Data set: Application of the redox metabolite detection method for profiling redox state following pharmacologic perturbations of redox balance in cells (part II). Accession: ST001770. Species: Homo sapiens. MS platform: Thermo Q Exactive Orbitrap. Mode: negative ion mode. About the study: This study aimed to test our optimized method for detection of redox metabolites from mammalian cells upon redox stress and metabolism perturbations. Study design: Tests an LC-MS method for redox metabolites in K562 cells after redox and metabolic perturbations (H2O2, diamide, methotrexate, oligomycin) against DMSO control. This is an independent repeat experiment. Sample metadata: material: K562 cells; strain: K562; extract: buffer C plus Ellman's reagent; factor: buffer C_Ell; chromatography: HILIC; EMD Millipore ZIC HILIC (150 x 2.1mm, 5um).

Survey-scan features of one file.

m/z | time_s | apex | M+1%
393.095 | 607 | 4.9e5 | 9
604.132 | 607 | 2.9e5 | 22
443.047 | 607 | 2.7e5 | -
274.105 | 607 | 2.5e5 | -
211.026 | 607 | 1.9e5 | -
815.172 | 607 | 1.8e5 | -
166.015 | 607 | 1.5e5 | -
865.124 | 607 | 1.1e5 | -
122.025 | 607 | 1.1e5 | -
247.976 | 607 | 1.0e5 | -
157.087 | 607 | 9.7e4 | -
159.030 | 607 | 7.7e4 | -
275.041 | 607 | 7.5e4 | -
158.127 | 607 | 6.4e4 | -
82.030 | 607 | 5.6e4 | -
632.103 | 608 | 7.7e5 | 12
259.023 | 608 | 3.3e5 | -
501.031 | 608 | 8.1e4 | -
403.054 | 608 | 7.9e4 | -
112.052 | 609 | 1.0e6 | -
232.011 | 609 | 8.1e5 | 5
88.040 | 609 | 7.2e5 | -
120.981 | 609 | 5.5e5 | -
323.029 | 609 | 5.0e5 | 12
298.070 | 609 | 4.4e5 | 12
289.995 | 609 | 4.0e5 | -
130.062 | 609 | 3.1e5 | -
843.143 | 609 | 1.9e5 | -
313.045 | 609 | 1.8e5 | -
171.103 | 609 | 1.7e5 | -
232.946 | 609 | 1.3e5 | -
654.085 | 609 | 1.3e5 | -
494.047 | 609 | 1.2e5 | -
176.936 | 609 | 1.2e5 | -
280.943 | 609 | 1.1e5 | -
277.928 | 609 | 9.9e4 | -
265.986 | 609 | 9.0e4 | -
288.006 | 609 | 7.5e4 | -
185.155 | 609 | 7.4e4 | -
377.034 | 609 | 7.3e4 | 46
102.970 | 609 | 7.0e4 | -
261.038 | 609 | 6.6e4 | -
170.028 | 609 | 6.1e4 | -
243.099 | 610 | 8.6e4 | -
484.075 | 610 | 6.0e4 | -
91.022 | 611 | 9.2e5 | -
80.965 | 611 | 2.4e5 | -
817.115 | 611 | 1.9e5 | -
186.953 | 611 | 1.6e5 | -
755.081 | 611 | 1.6e5 | -
164.057 | 611 | 1.4e5 | -
322.045 | 611 | 1.2e5 | -
118.005 | 611 | 1.1e5 | -
563.071 | 611 | 9.6e4 | -
135.045 | 611 | 9.4e4 | -
121.041 | 611 | 8.5e4 | -
103.999 | 611 | 7.8e4 | -
335.017 | 611 | 7.5e4 | -
313.129 | 611 | 7.3e4 | -
311.977 | 611 | 7.1e4 | -
203.068 | 611 | 6.9e4 | -
154.014 | 611 | 5.7e4 | -
345.024 | 614 | 9.2e5 | 10
89.024 | 614 | 8.4e5 | -
839.099 | 614 | 2.5e5 | 30
237.125 | 614 | 2.3e5 | -
202.072 | 614 | 2.3e5 | -
380.027 | 614 | 2.3e5 | -
295.885 | 614 | 2.2e5 | -
101.061 | 614 | 1.8e5 | -
93.035 | 614 | 1.3e5 | -
205.160 | 614 | 1.1e5 | -
98.025 | 614 | 9.6e4 | -
274.042 | 614 | 8.9e4 | -
564.964 | 614 | 8.1e4 | -
290.088 | 614 | 7.2e4 | -
248.957 | 614 | 7.2e4 | -
94.993 | 614 | 7.1e4 | -
151.521 | 614 | 6.9e4 | -
591.064 | 614 | 5.8e4 | -
447.942 | 615 | 7.6e4 | -
379.029 | 616 | 8.4e5 | -
338.989 | 616 | 7.4e5 | 7
377.013 | 616 | 3.5e5 | 12
76.970 | 616 | 1.6e5 | -
606.117 | 616 | 1.4e5 | -
789.145 | 616 | 9.7e4 | -
111.020 | 616 | 7.8e4 | -
709.178 | 616 | 7.4e4 | -
246.968 | 616 | 6.0e4 | -
628.060 | 617 | 5.9e5 | 16
258.039 | 618 | 6.2e5 | 7
260.024 | 618 | 3.8e5 | 10
425.039 | 618 | 9.6e4 | -
177.092 | 618 | 9.5e4 | -
427.054 | 618 | 8.7e4 | -
193.035 | 618 | 7.1e4 | -
254.698 | 618 | 6.8e4 | -
261.150 | 618 | 5.9e4 | -
382.551 | 619 | 1.7e5 | -
297.883 | 619 | 1.3e5 | -
115.040 | 620 | 1.3e5 | -
432.559 | 620 | 8.5e4 | -
151.040 | 620 | 8.2e4 | -
175.017 | 620 | 6.9e4 | -
650.041 | 620 | 5.7e4 | -
321.000 | 620 | 5.6e4 | -
866.130 | 622 | 1.2e5 | -
229.083 | 622 | 8.0e4 | -
152.036 | 622 | 6.3e4 | -
253.050 | 623 | 7.3e5 | 6
233.078 | 624 | 1.0e5 | -
361.039 | 624 | 9.6e4 | -
171.041 | 624 | 5.8e4 | -
100.040 | 624 | 5.6e4 | -
419.069 | 626 | 4.1e5 | 17
511.963 | 626 | 9.4e4 | 19
380.048 | 626 | 7.1e4 | -
99.009 | 627 | 8.9e5 | 6
421.040 | 627 | 4.6e5 | 11
130.023 | 627 | 3.8e5 | 17
152.981 | 627 | 3.6e5 | -
347.041 | 627 | 2.9e5 | 11
489.994 | 627 | 1.7e5 | 19
439.050 | 627 | 1.6e5 | 25
260.999 | 627 | 1.4e5 | -
425.004 | 627 | 1.4e5 | -
185.112 | 627 | 1.3e5 | -
120.012 | 627 | 1.1e5 | -
295.070 | 627 | 8.9e4 | -
197.996 | 627 | 8.4e4 | -
163.062 | 627 | 8.4e4 | -
112.012 | 627 | 6.2e4 | -
231.028 | 629 | 2.1e5 | -
405.030 | 629 | 2.0e5 | -
105.038 | 629 | 1.3e5 | -
130.999 | 629 | 1.2e5 | -
281.028 | 629 | 1.0e5 | -
166.996 | 629 | 9.2e4 | -
213.002 | 629 | 8.7e4 | -
263.098 | 629 | 7.5e4 | -
192.973 | 629 | 6.7e4 | -
251.018 | 629 | 5.8e4 | -
343.029 | 630 | 1.3e5 | -
421.025 | 630 | 7.1e4 | -
140.012 | 631 | 3.5e5 | -
228.997 | 631 | 1.7e5 | -
504.010 | 631 | 7.4e4 | -
266.088 | 631 | 6.6e4 | -
252.994 | 631 | 5.6e4 | -
409.044 | 633 | 4.6e5 | 14
425.039 | 633 | 4.3e5 | 12
427.054 | 633 | 2.0e5 | -
437.035 | 633 | 1.7e5 | 12
310.979 | 633 | 1.5e5 | 30
424.042 | 633 | 1.4e5 | -
248.978 | 633 | 1.1e5 | -
326.974 | 633 | 1.0e5 | -
408.956 | 633 | 1.0e5 | -
230.968 | 633 | 9.2e4 | -
390.037 | 633 | 8.4e4 | -
399.042 | 633 | 7.9e4 | -
266.989 | 633 | 6.6e4 | -
348.972 | 633 | 6.5e4 | -
426.058 | 633 | 6.3e4 | -
415.038 | 633 | 5.9e4 | -
407.028 | 634 | 3.8e5 | 20
303.049 | 634 | 2.1e5 | 12
406.032 | 634 | 1.2e5 | -
408.048 | 634 | 1.0e5 | -
288.997 | 635 | 8.9e5 | 7
307.008 | 635 | 4.2e5 | -
434.865 | 635 | 2.8e5 | -
423.023 | 635 | 2.1e5 | -
239.034 | 635 | 2.1e5 | -
453.994 | 635 | 2.0e5 | -
135.971 | 635 | 1.9e5 | -
336.888 | 635 | 1.6e5 | -
428.847 | 635 | 1.0e5 | -
409.960 | 635 | 9.6e4 | -
595.950 | 635 | 8.4e4 | -
260.089 | 635 | 8.0e4 | -
201.052 | 635 | 7.5e4 | -
520.965 | 635 | 7.4e4 | -
544.926 | 635 | 6.8e4 | -
693.930 | 635 | 6.7e4 | -
245.007 | 635 | 6.3e4 | -
166.044 | 635 | 6.3e4 | -
330.871 | 635 | 6.1e4 | -
454.839 | 635 | 5.8e4 | -
330.953 | 635 | 5.6e4 | -
554.825 | 635 | 5.6e4 | -
394.966 | 636 | 1.0e6 | 15
326.989 | 636 | 9.4e5 | 4
492.943 | 636 | 1.9e5 | -
475.990 | 636 | 1.7e5 | -
405.983 | 636 | 8.9e4 | -
489.043 | 636 | 6.0e4 | -
424.966 | 636 | 5.8e4 | -
343.949 | 637 | 7.4e5 | 7
